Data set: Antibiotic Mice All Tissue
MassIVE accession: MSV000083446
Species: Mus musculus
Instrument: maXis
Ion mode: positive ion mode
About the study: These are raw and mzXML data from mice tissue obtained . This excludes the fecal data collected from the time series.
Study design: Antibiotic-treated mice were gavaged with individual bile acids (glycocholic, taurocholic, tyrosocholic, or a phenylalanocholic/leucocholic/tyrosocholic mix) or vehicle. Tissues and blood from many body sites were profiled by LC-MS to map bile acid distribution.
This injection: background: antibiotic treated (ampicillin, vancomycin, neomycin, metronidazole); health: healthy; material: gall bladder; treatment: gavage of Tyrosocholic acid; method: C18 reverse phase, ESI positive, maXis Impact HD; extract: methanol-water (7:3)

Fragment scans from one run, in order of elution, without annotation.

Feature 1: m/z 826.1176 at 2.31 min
strong (>30%): 188.0701 622.0281
medium (5-30%): 205.0974 623.0263 624.0397
weak (<5%): 734.9982

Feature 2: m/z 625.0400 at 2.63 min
strong (>30%): 622.0303
medium (5-30%): 477.9878 540.0063 623.0322
weak (<5%): 393.9759 413.9796 455.9861 475.9951 541.0139 558.0200

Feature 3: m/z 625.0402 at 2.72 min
strong (>30%): 622.0294
medium (5-30%): 477.9895 540.0051 623.0319
weak (<5%): 413.9760 415.9705 455.9828 475.9924 541.0073 558.0140

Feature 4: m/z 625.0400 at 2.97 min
strong (>30%): 622.0360
medium (5-30%): 477.9924 540.0158 623.0431
weak (<5%): 393.9706 415.9748 455.9890 476.0007 541.0109 558.0167

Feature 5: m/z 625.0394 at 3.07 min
strong (>30%): 622.0255
medium (5-30%): 477.9877 540.0036 558.0120 623.0286
weak (<5%): 393.9714 413.9726 455.9813 475.9945 541.0087

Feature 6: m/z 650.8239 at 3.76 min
strong (>30%): 203.1001 231.0956 346.1208
medium (5-30%): 187.0975 204.1085 232.1014 274.1405 347.1264 417.1921 445.1896

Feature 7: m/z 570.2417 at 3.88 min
strong (>30%): 570.2391
medium (5-30%): 110.0667 148.0035 155.0813 201.1281 291.2153 376.2429 383.2346 552.2219 553.2292

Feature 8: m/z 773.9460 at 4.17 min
strong (>30%): 480.2758
medium (5-30%): 462.2649 463.2690 481.2797 482.2773 498.2870 499.2901 516.2972
weak (<5%): 126.0214 517.3015

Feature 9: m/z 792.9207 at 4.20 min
strong (>30%): 480.2766 481.2831
medium (5-30%): 279.0867 337.2432 462.2674 482.2679 498.3075 500.2122 538.2792 539.2783

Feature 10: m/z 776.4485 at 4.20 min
strong (>30%): 480.2779 481.2812
medium (5-30%): 462.2664 463.2709 482.2799 498.2888 499.2925 516.3001
weak (<5%): 126.0213 337.2514

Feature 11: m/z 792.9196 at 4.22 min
strong (>30%): 480.2753 481.2835
medium (5-30%): 126.0230 337.2610 338.2543 355.2570 462.2609 463.2784 482.2818 498.2916

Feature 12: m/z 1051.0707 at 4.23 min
strong (>30%): 480.2785 498.2867
medium (5-30%): 481.2797 482.2794 499.2838 516.2948 517.3077 538.2819 1031.5804 1032.5923

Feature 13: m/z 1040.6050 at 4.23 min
strong (>30%): 480.2752 481.2786 538.2844 1031.5906 1032.5879
medium (5-30%): 498.2823 516.2904 533.3469 539.2830 1033.5891

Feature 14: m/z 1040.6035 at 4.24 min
strong (>30%): 480.2775 481.2789 498.2885 516.3004 538.2801 1031.5958 1032.5891
medium (5-30%): 462.2623 499.2914 517.3032

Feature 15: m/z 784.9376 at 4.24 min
strong (>30%): 480.2773
medium (5-30%): 462.2667 481.2790 498.2884 499.2930 516.2985 517.3027 533.3228 538.2789 539.2775

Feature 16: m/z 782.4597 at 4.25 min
strong (>30%): 480.2798 481.2790 498.2865 516.3000
medium (5-30%): 462.2665 499.2889 517.3016 533.3218 538.2821 539.2874

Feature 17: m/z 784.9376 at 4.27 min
strong (>30%): 480.2761 481.2825 538.2794
medium (5-30%): 462.2661 463.2756 498.2895 499.2847 500.2980 516.2974 539.2858

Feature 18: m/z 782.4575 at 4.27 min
strong (>30%): 480.2765
medium (5-30%): 462.2692 481.2762 482.2706 498.2874 516.2955 517.3047 533.3241 538.2817 539.2812

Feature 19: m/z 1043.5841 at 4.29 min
strong (>30%): 480.2776 1031.5881 1032.6007 1033.6014
medium (5-30%): 481.2836 482.2883 498.2870 516.2987 532.3040 538.2817

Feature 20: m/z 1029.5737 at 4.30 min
strong (>30%): 480.2779
medium (5-30%): 462.2674 481.2812 482.2776 496.2732 498.2880 499.2930 516.2996
weak (<5%): 126.0222 463.2708

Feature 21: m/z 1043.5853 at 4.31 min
strong (>30%): 480.2774 481.2777 498.2871 532.2931 1031.5891 1032.5972
medium (5-30%): 516.2898 533.3138 538.2761 1033.6067

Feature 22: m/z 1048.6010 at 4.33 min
strong (>30%): 478.2654 480.2719 496.2701 514.2858 532.2927 533.3083 536.2714 1031.5984
medium (5-30%): 515.2849 1029.5846

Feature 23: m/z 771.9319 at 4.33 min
strong (>30%): 480.2767 496.2736
medium (5-30%): 462.2642 478.2627 481.2814 482.2911 497.2706 498.2876 514.2822 516.2983

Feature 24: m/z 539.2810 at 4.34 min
strong (>30%): 148.0022
medium (5-30%): 149.0065 161.1328 317.2295 411.2415 412.2599 413.2759 502.2581 503.2702 520.2699

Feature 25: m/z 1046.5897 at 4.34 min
strong (>30%): 480.2720 496.2713 514.2909 532.2932
medium (5-30%): 478.2645 531.3165 533.3033 536.2625 1031.5911 1032.5939

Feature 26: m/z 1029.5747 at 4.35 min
strong (>30%): 480.2770 496.2717 498.2832
medium (5-30%): 462.2625 478.2607 481.2794 482.2785 497.2773 514.2830 516.2995

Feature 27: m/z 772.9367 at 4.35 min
strong (>30%): 480.2761 481.2774 496.2719 498.2838
medium (5-30%): 126.0230 462.2662 478.2674 497.2722 499.2898 514.2815

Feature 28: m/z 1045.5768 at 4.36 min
strong (>30%): 480.2802 496.2725 497.2769 514.2790
medium (5-30%): 478.2534 481.2882 498.2851 531.3113 532.2965 536.2620

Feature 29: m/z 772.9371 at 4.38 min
strong (>30%): 462.2709 480.2811 496.2732
medium (5-30%): 126.0207 478.2644 481.2791 497.2820 498.2872 499.2893 514.2852

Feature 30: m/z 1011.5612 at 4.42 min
strong (>30%): 496.2704 497.2783
medium (5-30%): 478.2620 480.2808 498.2854 499.2845
weak (<5%): 126.0174 463.2598 479.2628 481.2743

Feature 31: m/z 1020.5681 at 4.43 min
strong (>30%): 496.2735 497.2729
medium (5-30%): 481.2899 498.2811 499.2825 884.5533 886.5453 991.5264 993.5739 1014.5866

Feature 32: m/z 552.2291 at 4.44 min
strong (>30%): 536.2360 552.2305
medium (5-30%): 126.0212 148.0018 480.2767 516.2216 518.2332 520.2162 534.2255 537.2419

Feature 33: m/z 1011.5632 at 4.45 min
strong (>30%): 480.2779 496.2713 498.2872
medium (5-30%): 126.0224 462.2631 478.2641 482.2736 497.2758 499.2867 500.2829

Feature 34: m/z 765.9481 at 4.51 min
strong (>30%): 462.2657 463.2675 480.2766 498.2870 516.2968
medium (5-30%): 337.2505 464.2778 481.2787 499.2910 517.2993

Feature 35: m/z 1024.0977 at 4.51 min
strong (>30%): 480.2786 498.2879 516.2979 517.3022 1015.5978 1016.6003
medium (5-30%): 462.2690 481.2796 499.2932 1017.5997

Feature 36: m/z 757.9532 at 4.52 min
strong (>30%): 462.2660 464.2834 480.2772 498.2885
medium (5-30%): 463.2656 465.2836 466.2878 481.2823 482.2869 516.3041

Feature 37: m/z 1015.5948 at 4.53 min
strong (>30%): 462.2679 480.2785 498.2877 516.2983
medium (5-30%): 463.2715 464.2757 481.2835 499.2898 500.2890 517.3059

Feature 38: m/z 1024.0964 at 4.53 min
strong (>30%): 480.2764 498.2868 499.2891 516.2986 517.2989 1015.5991
medium (5-30%): 462.2670 481.2798 518.2919 1016.5938

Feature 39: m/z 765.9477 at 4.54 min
strong (>30%): 462.2649 480.2772 498.2859 516.2993
medium (5-30%): 463.2670 464.2737 481.2787 499.2929 500.2902 517.3026

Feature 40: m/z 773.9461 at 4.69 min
strong (>30%): 462.2653 463.2667 480.2756 498.2860 516.2958
medium (5-30%): 464.2663 481.2684 482.2835 499.3024 517.3006

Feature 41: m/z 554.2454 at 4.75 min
strong (>30%): 554.2480
medium (5-30%): 148.0040 413.2656 502.2578 518.2369 536.2272 537.2352
weak (<5%): 337.2466 500.3176 534.1870

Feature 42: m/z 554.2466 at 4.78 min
strong (>30%): 554.2430
medium (5-30%): 148.0021 502.2536 536.2410 538.2347
weak (<5%): 133.0611 456.1771 502.2162 516.1982 518.2180

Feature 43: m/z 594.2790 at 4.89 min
strong (>30%): 594.2763
medium (5-30%): 184.0682 337.2566 499.2784 554.2404 555.2111 556.2458 558.2322 576.2229 576.2735

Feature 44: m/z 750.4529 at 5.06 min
strong (>30%): 464.2825 465.2854 482.2971
medium (5-30%): 466.2774 483.2974 500.3032
weak (<5%): 339.2740 467.2797 468.3013 484.2973

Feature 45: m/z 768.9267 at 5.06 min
strong (>30%): 464.2821 482.2906
medium (5-30%): 201.1663 465.2828 466.2750 483.2970 500.3123 502.2282 504.2722 522.2866

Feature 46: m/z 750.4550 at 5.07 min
strong (>30%): 464.2823 465.2872
medium (5-30%): 464.2206 466.2899 482.2946 483.3009 484.2881 500.3031
weak (<5%): 339.2610 467.2921

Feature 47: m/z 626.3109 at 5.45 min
strong (>30%): 623.0353 624.0352
medium (5-30%): 189.1605 274.9370 287.1435 332.9583 477.0068 540.9955 559.0177 622.0400

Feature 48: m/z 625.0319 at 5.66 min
strong (>30%): 622.0295
medium (5-30%): 477.9887 540.0067 623.0314
weak (<5%): 351.9619 393.9719 455.9879 475.9918 541.0077 558.0178

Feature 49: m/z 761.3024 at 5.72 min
strong (>30%): 184.0704 299.1390 475.1688
medium (5-30%): 136.0781 299.0830 300.1396 476.1891
weak (<5%): 330.9969 579.2720 622.0286

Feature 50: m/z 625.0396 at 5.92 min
strong (>30%): 622.0296
medium (5-30%): 477.9904 540.0087 558.0167 623.0314
weak (<5%): 393.9653 415.9724 455.9836 475.9950 541.0134

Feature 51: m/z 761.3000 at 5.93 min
strong (>30%): 184.0726 475.1679
medium (5-30%): 136.0777 185.0748 242.1370 299.1387 346.1544 476.1196
weak (<5%): 477.1805 621.9115

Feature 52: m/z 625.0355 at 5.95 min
strong (>30%): 622.0297
medium (5-30%): 540.0050 623.0309
weak (<5%): 331.9499 393.9682 415.9682 455.9841 475.9929 477.9925 558.0163

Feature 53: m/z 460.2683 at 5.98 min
strong (>30%): 119.0850 135.0781
medium (5-30%): 104.0636 107.0834 112.0773 120.0864 129.0529 134.0722 136.0785 240.1340

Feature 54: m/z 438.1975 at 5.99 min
strong (>30%): 438.1974
medium (5-30%): 109.0666 133.1113 173.0208 256.8711 285.2626 303.1154

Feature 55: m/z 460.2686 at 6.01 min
strong (>30%): 119.0843 135.0793
medium (5-30%): 107.0851 120.0872 136.0853 156.1091
weak (<5%): 105.0691 161.0084 166.9772 173.0960

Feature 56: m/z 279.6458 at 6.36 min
strong (>30%): 124.9992 181.0233 184.0730 240.1002
medium (5-30%): 86.0943 104.1066 112.9917 166.0618 180.9575 216.9817

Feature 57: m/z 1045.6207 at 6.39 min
strong (>30%): 184.0703 520.3390 544.3399
medium (5-30%): 104.1055 521.3455 524.2849 545.3466 548.2889 568.3374 569.3348

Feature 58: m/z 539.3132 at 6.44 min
strong (>30%): 104.1076 483.2551
medium (5-30%): 146.9843 184.0742 240.1070 337.2589 337.2899 473.2065 502.3419 503.3226

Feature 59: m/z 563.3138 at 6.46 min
strong (>30%): 104.1073 507.2471
medium (5-30%): 146.9795 184.0740 499.1970 502.3097 507.1564 523.2118 550.3388 563.3177

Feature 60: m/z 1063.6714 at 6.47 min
strong (>30%): 104.1062 520.3390 544.3387 545.3456
medium (5-30%): 184.0725 521.3401 522.3560 542.3192 543.3278 1063.6681

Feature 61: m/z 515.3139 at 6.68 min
strong (>30%): 104.1066 459.2444
medium (5-30%): 86.0977 146.9826 184.0733 240.1014 313.2698 478.3245 485.7738
weak (<5%): 479.3355

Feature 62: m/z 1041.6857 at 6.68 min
strong (>30%): 104.1065 496.3395 497.3439 546.3569 547.3588
medium (5-30%): 184.0694 518.3212 519.3134 548.3452 1041.6896

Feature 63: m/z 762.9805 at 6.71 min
strong (>30%): 184.0721
medium (5-30%): 104.1048 185.0742 186.0793 518.3121 759.5765 760.5840
weak (<5%): 168.0336 496.3279 540.3073

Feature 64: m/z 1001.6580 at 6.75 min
strong (>30%): 184.0734 522.3533
medium (5-30%): 104.1053 185.0746 522.3019 523.3613
weak (<5%): 86.0992 339.2966 504.3409 544.3525

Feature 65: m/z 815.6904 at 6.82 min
strong (>30%): 184.0706
medium (5-30%): 104.1067 485.2553 544.3303 545.3288
weak (<5%): 86.0956 146.9823 165.0731 184.1712 407.2027

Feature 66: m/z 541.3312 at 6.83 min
strong (>30%): 104.1073 485.2457
medium (5-30%): 105.1101 146.9783 184.0667 240.0927 475.2187 486.2604 501.2487 504.3504

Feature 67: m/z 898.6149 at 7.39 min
strong (>30%): 546.3531
medium (5-30%): 104.1070 184.0757 311.0605 487.2751 547.3416 548.3610
weak (<5%): 285.2408 546.2070 546.2684

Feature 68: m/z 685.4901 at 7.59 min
strong (>30%): 219.2079 237.2206 311.2588 351.2529 352.2513 353.2548 383.1902 385.1877 387.1785
medium (5-30%): 238.2252

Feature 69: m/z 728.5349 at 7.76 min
strong (>30%): 184.0714 377.2643
medium (5-30%): 361.2710 362.2746 378.2686
weak (<5%): 185.0818 203.1758 363.2751 364.2615 365.2604

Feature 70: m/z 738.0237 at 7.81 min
strong (>30%): 263.2383 337.2777 409.2045 411.2079
medium (5-30%): 245.2285 264.2415 379.2743 383.2499 412.2110 413.2021

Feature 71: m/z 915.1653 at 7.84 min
strong (>30%): 263.2347 337.2721 383.2428 383.7451 384.2425 411.2032 560.3815
medium (5-30%): 245.2267 355.2826 413.1986

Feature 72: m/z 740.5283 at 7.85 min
strong (>30%): 184.0724 263.2358 337.2732 411.2018 413.2046 601.5143 602.5268 740.5257
medium (5-30%): 245.2243 264.2415

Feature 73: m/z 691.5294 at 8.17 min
strong (>30%): 184.0718 239.2323 313.2752 405.2103 691.5245
medium (5-30%): 243.0179 314.2744 387.1974 407.2137 479.2462

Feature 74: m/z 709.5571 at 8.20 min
strong (>30%): 353.2646 379.2794
medium (5-30%): 354.2673 377.2651 380.2841
weak (<5%): 184.0712 355.2740 378.2726 379.2199 381.2863

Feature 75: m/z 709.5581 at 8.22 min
strong (>30%): 353.2657 379.2797
medium (5-30%): 184.0723 354.2673 380.2867
weak (<5%): 185.0723 186.0753 355.2736 376.7715 381.2776

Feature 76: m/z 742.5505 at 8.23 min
strong (>30%): 385.2585 385.7604 386.2589 413.2172
medium (5-30%): 265.2494 339.2909 381.2871 386.7604 601.5175 603.5331

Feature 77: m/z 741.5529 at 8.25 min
strong (>30%): 379.2808 380.2842 381.2857 385.2603 385.7627 386.2572
medium (5-30%): 265.2504 382.2910 413.2151 601.5175

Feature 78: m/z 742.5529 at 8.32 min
strong (>30%): 265.2520 339.2883 357.3026 380.2854 381.2874 385.2592 413.2182 601.5200
medium (5-30%): 414.2241 415.2148

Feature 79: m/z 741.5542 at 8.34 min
strong (>30%): 265.2526 339.2868 379.2811 380.2861 381.2888 413.2217
medium (5-30%): 382.2935 385.2644 415.2156 601.5176

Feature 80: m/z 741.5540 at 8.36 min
strong (>30%): 265.2510 339.2893 379.2812 380.2835 381.2886 413.2175 415.2155
medium (5-30%): 382.2874 414.2195 601.5206

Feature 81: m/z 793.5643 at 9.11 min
strong (>30%): 184.0727
medium (5-30%): 86.1002 649.5173 650.5266 651.5419 780.5863 782.5566 782.6072 783.5740
weak (<5%): 420.2774

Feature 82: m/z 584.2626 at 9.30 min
strong (>30%): 299.1377
medium (5-30%): 227.1112 271.1424 286.1286 287.1326 300.1435
weak (<5%): 254.1593 286.0951 511.2296 584.2708

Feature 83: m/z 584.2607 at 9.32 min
strong (>30%): 299.1384
medium (5-30%): 227.1081 286.1292 287.1324 300.1387
weak (<5%): 214.0949 268.1103 269.1080 271.0988 475.9939

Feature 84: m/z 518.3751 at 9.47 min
strong (>30%): 305.1290 361.1895 362.1942
medium (5-30%): 249.0639 306.1324 417.2536 418.2527 473.3174
weak (<5%): 87.0426 281.2923

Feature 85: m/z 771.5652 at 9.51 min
strong (>30%): 184.0725 341.3032 627.5325 628.5351
medium (5-30%): 203.1775 339.2878 340.2977 342.3092 626.5222 629.5404

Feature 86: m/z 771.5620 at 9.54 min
strong (>30%): 184.0732 341.3029 627.5333 628.5361
medium (5-30%): 185.0746 203.1794 339.2902 342.3063 626.5202 629.5477

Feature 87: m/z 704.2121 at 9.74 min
strong (>30%): 184.0726 223.0631 299.0637 355.0675 359.0277
medium (5-30%): 285.0061 356.0687 360.0258 371.0939 429.0906

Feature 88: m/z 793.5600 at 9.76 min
strong (>30%): 184.0719
medium (5-30%): 81.0713 164.0088 185.0793 341.3064 651.5364 652.5403 653.5444 748.5101 791.5391

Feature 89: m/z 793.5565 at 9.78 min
strong (>30%): 184.0740
medium (5-30%): 164.0077 185.0763 186.0819 239.2327 649.5190 651.4574 651.5276 652.5417 653.5476

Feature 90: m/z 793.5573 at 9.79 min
strong (>30%): 184.0726
medium (5-30%): 123.1235 164.0060 341.3121 649.5360 650.5333 651.5371 652.5358 653.5463 654.5571

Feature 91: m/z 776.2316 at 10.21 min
strong (>30%): 223.0648 299.0613 355.0675 356.0738 359.0292 371.1007 429.0913
medium (5-30%): 184.0710 285.0136 385.2729

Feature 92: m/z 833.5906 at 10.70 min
strong (>30%): 184.0727
medium (5-30%): 146.9829 185.0780 186.0816 490.0708 647.4897 648.5031 829.5657
weak (<5%): 93.0715 830.5666

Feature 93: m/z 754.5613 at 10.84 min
strong (>30%): 184.0730
medium (5-30%): 119.0881 146.9814 361.2757 613.5524
weak (<5%): 349.7795 571.4805 695.3765 695.4742 711.3880

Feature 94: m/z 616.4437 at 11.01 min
strong (>30%): 333.0674 521.2259 558.4888 559.4913
medium (5-30%): 315.0605 335.0646 369.3508 522.2278 523.2034

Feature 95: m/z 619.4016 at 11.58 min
strong (>30%): 177.0742 258.1106 413.9819 478.0022 539.9698 540.0193 558.0100

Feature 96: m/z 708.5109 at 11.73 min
strong (>30%): 495.2667 551.3281 552.3322 607.3911 608.3920 663.4581
medium (5-30%): 439.2028 496.2723 609.3964 664.4624

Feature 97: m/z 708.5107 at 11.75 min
strong (>30%): 495.2640 551.3266 552.3270 607.3901 608.3900 663.4543
medium (5-30%): 439.2017 496.2656 609.3964 664.4550

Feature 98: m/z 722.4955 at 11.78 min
strong (>30%): 495.2646 551.3279 607.3919 663.4590 685.4332
medium (5-30%): 496.2556 552.3348 608.3962 639.4998 664.4544

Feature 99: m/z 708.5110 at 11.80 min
strong (>30%): 495.2653 551.3271 552.3311 607.3885 608.3929 663.4526
medium (5-30%): 439.2036 496.2686 609.3949 664.4561

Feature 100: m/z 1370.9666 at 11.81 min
strong (>30%): 708.5091 709.5055
medium (5-30%): 663.4488 664.4464 665.4644 708.3625 710.5137
weak (<5%): 709.4214 711.5081
